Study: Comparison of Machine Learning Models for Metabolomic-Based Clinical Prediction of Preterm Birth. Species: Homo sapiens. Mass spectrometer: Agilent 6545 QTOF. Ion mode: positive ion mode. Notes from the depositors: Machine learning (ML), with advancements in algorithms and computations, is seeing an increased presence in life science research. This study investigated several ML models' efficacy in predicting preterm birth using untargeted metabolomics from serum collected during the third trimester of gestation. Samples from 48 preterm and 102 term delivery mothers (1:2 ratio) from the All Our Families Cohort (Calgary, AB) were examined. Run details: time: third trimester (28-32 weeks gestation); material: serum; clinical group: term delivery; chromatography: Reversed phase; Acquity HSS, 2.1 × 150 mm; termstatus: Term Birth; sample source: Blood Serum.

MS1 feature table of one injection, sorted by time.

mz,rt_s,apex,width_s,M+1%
299.145,382,5.9e3,4,11
176.107,382,7.3e2,11,-
252.156,383,5.7e3,4,14
222.146,383,5.0e3,8,-
212.164,383,1.5e3,3,-
235.094,383,4.1e3,4,12
279.156,383,2.7e3,14,-
375.216,383,1.8e3,9,37
197.115,383,7.4e2,5,-
230.175,384,9.4e2,3,-
61.007,384,8.6e2,78,-
307.150,385,4.2e3,4,14
727.443,385,8.5e2,8,-
155.038,385,1.1e3,4,-
285.129,386,2.3e3,4,16
252.122,386,3.4e3,3,-
196.064,386,7.6e2,4,-
257.034,386,7.5e2,4,-
389.250,386,4.1e3,7,19
202.082,386,1.1e3,4,-
121.088,386,7.5e2,4,-
134.096,387,6.0e3,3,11
122.096,387,2.8e3,4,-
329.156,387,1.5e3,7,19
123.044,387,9.6e2,4,-
243.156,387,5.3e3,3,11
397.229,387,1.7e3,9,41
105.033,387,1.2e3,4,-
300.231,387,1.0e3,4,-
249.109,388,2.8e3,5,16
193.062,388,9.3e2,4,-
251.124,388,2.4e3,7,-
195.099,388,1.6e3,4,-
341.193,388,1.3e3,4,-
246.242,388,4.2e3,3,12
370.257,388,1.5e3,4,-
433.276,389,1.8e3,8,24
419.242,389,1.4e3,8,-
489.266,389,1.1e3,3,-
381.187,389,7.6e2,5,-
268.224,389,7.5e2,3,-
265.103,389,1.2e3,13,-
241.104,389,8.6e2,5,-
257.135,390,9.6e2,5,-
250.141,391,1.9e3,5,-
244.205,391,1.5e3,4,20
289.104,391,2.6e3,4,12
419.743,391,7.6e2,6,-
477.302,391,3.0e3,9,21
214.143,391,9.0e2,3,-
216.195,392,1.4e3,3,-
441.255,392,1.1e3,8,48
251.161,392,1.1e3,15,-
314.231,392,9.5e2,7,-
339.176,392,2.2e3,6,20
219.174,393,1.2e3,6,-
326.246,393,1.0e3,4,30
463.268,393,9.2e2,8,-
521.328,393,3.6e3,9,23
329.191,393,8.6e2,8,-
219.097,394,1.1e3,5,-
237.145,394,4.7e3,8,13
146.546,394,8.5e2,3,-
280.187,394,7.4e2,6,-
178.099,394,4.5e3,4,-
149.115,394,1.6e3,4,-
297.130,394,1.5e3,4,-
327.212,394,8.3e2,11,-
235.094,395,2.2e3,4,-
121.089,395,6.2e3,4,-
205.122,395,1.0e3,4,-
106.065,395,8.2e2,4,-
253.140,396,2.5e3,7,-
277.176,396,1.7e3,4,-
122.096,396,2.9e3,6,-
267.120,396,4.4e3,5,15
236.161,396,1.3e3,3,-
263.124,397,3.3e3,7,14
260.221,397,1.5e3,4,-
392.239,397,8.8e2,4,-
565.354,397,4.4e3,9,24
287.182,397,1.7e3,4,-
414.283,397,8.2e2,3,-
342.241,397,8.1e2,4,-
243.158,397,1.6e3,3,-
285.165,397,1.4e3,4,-
313.140,397,1.3e3,4,-
178.122,397,9.0e2,3,-
170.575,397,8.7e2,4,-
311.109,397,7.8e2,4,-
305.134,398,1.5e3,6,24
261.169,398,1.4e3,3,-
331.207,398,1.5e3,6,-
171.138,398,1.5e3,4,-
391.171,398,1.3e3,4,-
609.380,399,4.0e3,9,30
352.172,399,3.1e3,4,-
214.143,399,9.7e2,4,-
285.130,399,2.1e3,4,16
176.107,399,1.5e3,5,-
269.114,399,8.8e2,3,-
356.241,400,1.6e3,3,23
310.197,400,1.3e3,4,-
198.088,400,1.1e3,5,-
281.135,400,1.6e3,7,-
241.176,400,1.9e3,3,-
231.098,401,9.9e2,4,-
142.562,401,8.4e2,3,-
654.410,401,9.4e2,8,-
311.145,401,1.3e3,9,-
331.150,402,1.6e3,4,-
247.130,402,1.4e3,8,-
123.080,402,1.8e3,21,-
313.161,402,3.9e3,5,14
653.406,402,3.2e3,9,-
369.187,402,9.1e2,6,-
257.135,402,7.9e2,7,-
375.234,403,1.6e3,6,23
252.121,403,9.1e2,4,-
183.101,403,2.4e3,14,-
360.210,403,2.0e3,9,33
271.114,403,3.3e3,5,11
697.432,403,1.9e3,9,-
321.166,403,1.2e3,9,-
238.142,404,1.2e3,5,-
263.161,404,1.1e3,5,-
267.156,404,1.0e3,14,-
241.104,404,8.0e2,3,-
354.262,404,7.6e2,4,-
741.458,405,1.1e3,9,-
382.224,405,2.5e3,9,37
208.133,405,2.4e3,4,14
301.161,405,9.3e2,7,-
406.218,406,7.3e2,9,-
297.130,406,2.2e3,5,14
270.220,406,7.5e2,4,-
419.259,406,9.7e2,7,-
237.145,407,4.1e3,4,-
261.109,407,3.4e3,4,12
227.126,407,2.1e3,4,-
123.091,407,8.4e2,58,-
158.153,407,1.4e3,4,-
334.236,407,1.1e3,3,29
237.109,407,4.6e3,8,-
404.236,407,2.5e3,9,39
112.059,408,1.5e3,4,-
323.182,408,1.4e3,7,26
91.546,408,1.1e3,3,-
426.751,408,1.0e3,9,-
399.197,408,4.0e3,4,17
142.122,408,9.4e2,4,-
256.205,409,2.2e3,4,18
332.241,409,1.0e3,4,-
178.123,409,7.5e2,5,-
249.145,409,4.0e3,4,13
267.120,409,3.9e3,8,12
126.549,409,2.7e3,4,-
217.081,409,2.2e3,4,-
426.250,409,2.1e3,9,17
345.187,409,8.1e2,5,-
155.106,410,1.2e3,5,-
277.104,410,1.1e3,10,-
210.146,410,9.5e2,3,-
211.064,410,7.6e2,3,-
231.098,410,1.5e3,4,-
339.176,410,1.5e3,7,-
205.119,410,1.2e3,6,-
448.764,410,7.4e2,9,35
271.189,410,1.1e3,4,-
213.111,410,1.0e3,5,-
392.239,410,8.6e2,3,-
234.110,410,8.3e2,4,-
289.200,411,9.4e2,4,-
164.077,411,1.3e3,4,-
186.956,411,1.0e3,50,-
448.263,411,2.1e3,8,-
219.174,411,1.5e3,3,-
470.276,412,1.5e3,7,50
269.171,412,1.2e3,5,-
325.161,413,1.2e3,9,-
492.289,413,1.0e3,9,-
389.213,413,8.4e2,7,-
277.140,413,2.8e3,7,19
315.177,413,8.2e2,5,-
264.157,413,2.5e3,3,-
369.141,414,2.6e3,4,18
242.175,414,7.4e2,3,-
263.161,414,2.8e3,4,-
301.197,414,2.3e3,7,17
337.124,414,7.7e2,5,-
514.302,414,7.6e2,9,54
195.137,415,3.1e3,6,17
142.056,415,1.2e3,5,-
202.120,415,1.1e3,4,-
219.097,415,1.0e3,5,-
262.141,415,9.9e2,4,-
180.137,415,8.8e2,3,-
271.151,415,2.3e3,4,15
355.171,415,2.3e3,4,14
230.174,415,1.5e3,5,-
